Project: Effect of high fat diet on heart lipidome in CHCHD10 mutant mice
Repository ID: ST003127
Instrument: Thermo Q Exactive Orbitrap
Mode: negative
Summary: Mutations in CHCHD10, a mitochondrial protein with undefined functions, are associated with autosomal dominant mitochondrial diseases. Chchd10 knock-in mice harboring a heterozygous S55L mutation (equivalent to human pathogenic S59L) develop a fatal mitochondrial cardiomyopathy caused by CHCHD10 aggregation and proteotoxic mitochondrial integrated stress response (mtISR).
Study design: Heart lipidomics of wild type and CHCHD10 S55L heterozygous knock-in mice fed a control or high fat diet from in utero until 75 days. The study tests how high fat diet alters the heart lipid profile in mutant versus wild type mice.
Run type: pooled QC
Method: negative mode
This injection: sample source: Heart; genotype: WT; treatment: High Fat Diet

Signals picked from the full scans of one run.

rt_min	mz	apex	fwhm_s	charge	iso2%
4.27	643.290	5.5e5	8	1	9
4.27	581.242	1.2e5	8	1	9
4.31	610.318	8.3e4	8	-	-
4.38	609.299	9.2e4	10	-	-
4.40	539.256	9.6e4	10	-	-
4.43	295.228	1.4e5	12	1	-
4.43	704.268	1.1e5	8	-	-
4.43	586.316	9.7e4	7	-	-
4.44	687.277	4.9e5	8	1	-
4.44	749.247	1.4e5	7	-	-
4.44	719.214	2.6e5	7	1	32
4.44	1239.585	1.2e5	5	1	31
4.44	484.328	1.1e5	12	-	-
4.45	755.264	9.7e4	7	1	-
4.45	739.248	2.3e5	7	1	-
4.45	703.250	1.1e5	7	-	-
4.49	544.268	3.0e5	8	1	9
4.49	313.165	1.5e5	12	1	-
4.50	239.165	2.4e5	7	1	-
4.51	312.172	5.4e5	12	1	-
4.52	379.156	1.0e5	12	1	-
4.53	522.263	1.6e5	8	1	-
4.54	597.295	1.2e5	8	1	-
4.55	309.175	1.3e5	7	1	-
4.55	396.146	1.2e5	12	-	-
4.57	279.164	9.3e4	7	1	-
4.59	215.165	2.0e5	7	1	-
4.60	555.273	2.4e5	8	1	8
4.64	646.309	1.4e5	7	-	-
4.66	645.305	4.2e5	7	-	-
4.69	512.300	1.4e5	8	-	-
4.70	570.285	9.5e4	8	1	9
4.76	562.316	4.5e5	8	1	7
4.79	391.286	1.1e5	7	-	-
4.80	565.273	2.2e5	8	1	6
4.81	421.227	1.9e5	7	1	-
4.82	531.274	2.0e5	7	1	6
4.93	563.257	4.0e5	10	1	-
4.94	575.261	8.3e4	5	1	-
4.98	460.328	2.9e5	13	1	-
4.99	315.254	1.0e5	7	-	-
4.99	539.318	9.0e4	6	-	-
4.99	722.259	8.7e4	3	-	-
5.00	512.299	5.6e5	8	-	-
5.00	697.307	2.2e5	8	-	-
5.00	1169.633	1.3e5	6	1	74
5.00	253.181	8.8e4	7	-	-
5.00	794.260	8.7e4	9	-	-
5.02	742.289	5.3e5	8	1	-
5.02	758.261	4.0e5	8	1	85
5.02	1248.653	2.1e5	7	1	-
5.02	474.262	1.9e5	8	-	-
5.02	757.254	1.6e5	6	-	-
5.02	691.340	1.4e5	8	-	-
5.02	828.248	1.1e5	5	-	-
5.02	748.265	1.1e5	5	-	-
5.03	726.308	6.4e5	9	1	19
5.03	732.289	4.4e5	9	-	-
5.03	748.305	4.1e5	7	1	-
5.03	684.261	2.1e5	9	1	47
5.03	557.288	1.3e5	4	-	-
5.03	410.237	1.3e5	6	1	-
5.03	1293.639	9.7e4	6	1	-
5.04	231.931	2.5e5	74	-	-
5.04	1231.633	2.4e5	5	1	17
5.04	1196.653	1.6e5	6	1	-
5.04	513.302	1.2e5	8	-	-
5.04	271.046	9.0e4	11	-	-
5.04	485.069	5.2e5	7	1	-
5.04	665.305	5.0e5	9	1	-
5.04	1247.649	3.6e5	6	-	-
5.04	656.321	2.3e5	6	1	-
5.04	810.275	1.9e5	9	-	-
5.04	682.324	1.8e5	9	-	-
5.04	764.281	1.7e5	9	-	-
5.04	656.357	1.6e5	6	-	-
5.04	784.262	1.2e5	4	-	-
5.04	397.226	1.1e5	6	-	-
5.04	762.280	9.3e4	11	-	-
5.04	327.233	9.2e4	8	-	-
5.04	527.316	9.0e4	3	-	-
5.04	878.501	9.0e4	5	-	-
5.04	878.263	8.4e4	6	-	-
5.06	696.292	4.4e5	9	-	-
5.06	241.181	2.1e5	8	-	-
5.06	826.248	1.5e5	9	-	-
5.06	605.303	1.5e5	6	-	-
5.06	794.296	1.5e5	8	-	-
5.06	733.293	1.5e5	9	-	-
5.06	700.346	9.8e4	8	1	-
5.06	744.295	9.3e4	5	-	-
5.06	1264.633	8.9e4	6	-	-
5.06	655.337	8.3e4	3	-	-
5.06	670.289	1.8e5	9	1	-
5.06	1299.618	8.8e4	5	-	-
5.07	749.278	1.3e5	6	-	-
5.07	652.325	1.2e5	5	-	-
5.07	613.282	1.2e5	8	-	-
5.07	800.276	1.2e5	5	-	-
5.07	253.217	1.0e5	5	-	-
